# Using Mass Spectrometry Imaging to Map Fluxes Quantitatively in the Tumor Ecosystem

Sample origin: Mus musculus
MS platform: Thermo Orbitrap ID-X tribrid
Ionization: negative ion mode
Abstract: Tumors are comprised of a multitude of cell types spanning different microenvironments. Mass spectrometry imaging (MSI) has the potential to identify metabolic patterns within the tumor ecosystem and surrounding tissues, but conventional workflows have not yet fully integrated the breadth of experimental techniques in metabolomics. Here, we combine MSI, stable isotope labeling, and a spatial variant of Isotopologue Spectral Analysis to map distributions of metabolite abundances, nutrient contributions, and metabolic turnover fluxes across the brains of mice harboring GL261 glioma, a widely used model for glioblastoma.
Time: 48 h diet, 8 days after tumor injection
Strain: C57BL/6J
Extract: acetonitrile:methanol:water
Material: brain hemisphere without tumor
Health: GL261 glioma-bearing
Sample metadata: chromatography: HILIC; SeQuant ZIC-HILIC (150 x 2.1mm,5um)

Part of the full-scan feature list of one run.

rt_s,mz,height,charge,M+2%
323,129.092,1.3e3,-,-
325,177.029,1.1e4,-,-
325,85.029,9.6e3,-,-
325,290.088,8.0e3,-,-
325,93.035,3.9e3,-,-
325,101.023,3.9e3,-,-
325,127.897,3.9e3,-,-
325,146.082,3.2e3,-,-
325,212.835,3.2e3,-,-
325,341.072,2.5e3,-,-
325,160.098,2.3e3,-,-
325,159.077,1.4e3,-,-
325,90.010,1.3e3,-,-
327,308.093,1.1e4,-,-
327,385.061,5.1e3,-,-
327,158.119,3.0e3,-,-
327,216.830,1.3e3,-,-
329,132.868,1.1e4,-,-
329,136.863,2.5e3,-,-
329,368.054,1.5e3,-,-
330,484.132,1.8e4,1,-
330,105.936,1.6e4,-,-
330,173.496,7.1e3,-,-
330,130.931,7.1e3,-,-
330,134.866,5.2e3,-,-
330,483.125,4.8e3,-,-
330,132.929,3.9e3,-,-
330,492.119,3.5e3,-,-
330,506.115,3.3e3,-,-
330,162.982,2.8e3,-,-
330,175.037,2.5e3,-,-
330,320.092,2.4e3,-,-
330,175.046,2.1e3,-,-
330,99.045,2.0e3,-,-
330,175.005,1.5e3,-,-
332,91.021,2.1e4,-,-
332,125.900,1.4e4,-,-
332,115.002,1.3e4,-,-
332,114.936,1.0e4,-,-
332,156.946,9.4e3,-,-
332,278.999,5.4e3,-,-
332,175.015,5.0e3,-,-
332,351.044,4.7e3,-,-
332,212.835,4.6e3,-,-
332,127.897,4.5e3,-,-
332,93.019,4.4e3,-,-
332,178.032,4.3e3,-,-
332,203.834,3.4e3,-,-
332,126.904,3.1e3,-,-
332,189.004,2.8e3,-,-
332,175.010,2.7e3,-,-
332,201.021,2.7e3,-,-
332,205.832,2.6e3,-,-
332,230.067,2.6e3,-,-
332,87.045,2.5e3,-,-
332,238.017,2.4e3,-,-
332,127.004,1.7e3,-,-
332,388.004,1.5e3,-,-
332,549.070,1.4e3,-,-
334,358.047,2.4e4,-,-
334,350.049,2.2e4,-,-
334,372.031,2.2e4,-,-
334,253.002,2.2e4,-,-
334,132.868,1.7e4,-,-
334,385.063,1.5e4,1,-
334,197.007,1.4e4,-,-
334,234.992,1.3e4,-,-
334,99.009,1.3e4,-,-
334,173.494,1.0e4,-,-
334,71.014,9.9e3,-,-
334,85.030,9.6e3,-,-
334,77.970,8.4e3,-,-
334,134.865,7.3e3,-,-
334,136.863,6.1e3,-,-
334,393.014,5.9e3,-,-
334,78.967,5.5e3,-,-
334,116.934,5.3e3,-,-
334,214.833,5.3e3,-,-
334,389.014,5.0e3,-,-
334,571.052,4.0e3,-,-
334,99.020,3.7e3,-,-
334,437.021,3.7e3,-,-
334,257.007,3.4e3,-,-
334,365.036,3.3e3,-,-
334,102.020,3.0e3,-,-
334,87.007,2.9e3,-,-
334,194.869,2.8e3,-,-
334,234.923,2.5e3,-,-
334,570.046,2.4e3,-,-
334,470.061,2.4e3,-,-
334,174.333,2.1e3,-,-
334,221.801,2.0e3,-,-
334,562.144,1.8e3,-,-
334,87.764,1.4e3,-,-
334,294.029,1.4e3,-,-
334,278.002,1.3e3,-,-
336,181.072,2.3e4,1,-
336,174.015,1.9e4,-,-
336,107.934,7.7e3,-,-
336,175.016,5.7e3,-,-
336,113.024,5.0e3,-,-
336,174.013,4.7e3,-,-
336,175.013,3.7e3,-,-
336,74.991,3.5e3,-,-
336,175.039,3.3e3,-,-
336,196.867,3.3e3,-,-
336,386.112,3.2e3,-,-
336,116.035,2.5e3,-,-
336,175.042,2.3e3,-,-
336,747.088,2.3e3,-,-
336,84.009,1.7e3,-,-
336,72.993,1.6e3,-,-
336,114.902,1.5e3,-,-
336,157.087,1.4e3,-,-
336,86.007,1.3e3,-,-
338,112.052,1.9e4,1,-
338,92.022,6.3e3,-,-
338,134.047,5.2e3,-,-
338,121.029,4.6e3,-,-
338,130.087,4.2e3,-,-
338,386.114,3.4e3,-,-
338,365.089,2.7e3,-,-
338,175.081,2.3e3,-,-
338,207.014,2.1e3,-,-
338,171.103,1.9e3,-,-
338,272.924,1.8e3,-,-
338,157.014,1.7e3,-,-
339,195.051,1.2e4,-,-
339,174.957,9.7e3,-,-
339,356.976,8.9e3,1,-
339,434.954,4.4e3,-,-
339,274.950,4.0e3,-,-
339,100.986,3.9e3,-,-
339,96.985,3.8e3,-,-
339,355.980,3.4e3,-,-
339,395.021,3.1e3,-,-
339,240.997,1.5e3,-,-
339,110.025,1.4e3,-,-
341,89.023,1.4e4,-,-
341,194.905,8.6e3,-,-
341,572.079,5.9e3,1,-
341,288.120,5.5e3,-,-
341,159.030,2.9e3,-,-
341,263.071,2.5e3,-,-
341,253.093,2.3e3,-,-
341,352.961,2.0e3,-,-
343,99.009,1.0e4,-,-
343,99.926,5.6e3,-,-
343,194.939,4.9e3,-,-
343,173.957,4.1e3,-,-
343,112.988,3.3e3,-,-
345,93.001,3.7e3,-,-
345,330.979,3.0e3,-,-
347,88.040,6.9e3,-,-
347,174.955,6.5e3,-,-
347,117.929,6.2e3,-,-
347,157.123,5.9e3,-,-
347,176.929,5.2e3,-,-
347,270.813,5.1e3,-,-
347,96.985,4.6e3,-,-
347,78.958,4.0e3,-,-
347,166.957,3.5e3,-,-
347,148.040,3.4e3,-,-
347,258.921,2.3e3,-,-
347,93.009,2.0e3,-,-
347,116.035,1.9e3,-,-
347,370.868,1.9e3,-,-
347,96.009,1.8e3,-,-
347,197.958,1.5e3,-,-
347,175.061,1.4e3,-,-
347,436.858,1.4e3,-,-
347,210.034,1.4e3,-,-
347,90.971,1.3e3,-,-
347,94.992,1.3e3,-,-
349,232.925,2.6e4,-,-
349,96.977,2.0e4,-,-
349,112.986,1.8e4,-,-
349,194.940,1.6e4,-,-
349,159.030,1.5e4,-,-
349,75.962,1.4e4,-,-
349,173.957,1.1e4,1,-
349,155.947,1.0e4,1,-
349,336.899,8.8e3,1,16
349,292.892,8.7e3,-,-
349,310.902,8.4e3,1,-
349,131.035,7.8e3,-,-
349,100.986,7.5e3,-,-
349,105.936,6.9e3,-,-
349,156.944,6.6e3,-,-
349,306.077,6.5e3,1,-
349,276.932,5.4e3,-,-
349,474.843,4.2e3,-,-
349,157.014,4.0e3,-,-
349,267.073,3.7e3,-,-
349,87.004,3.7e3,-,-
349,234.933,3.7e3,-,-
349,233.924,3.6e3,-,-
349,414.876,3.5e3,1,-
349,121.041,3.5e3,-,-
349,382.996,3.3e3,-,-
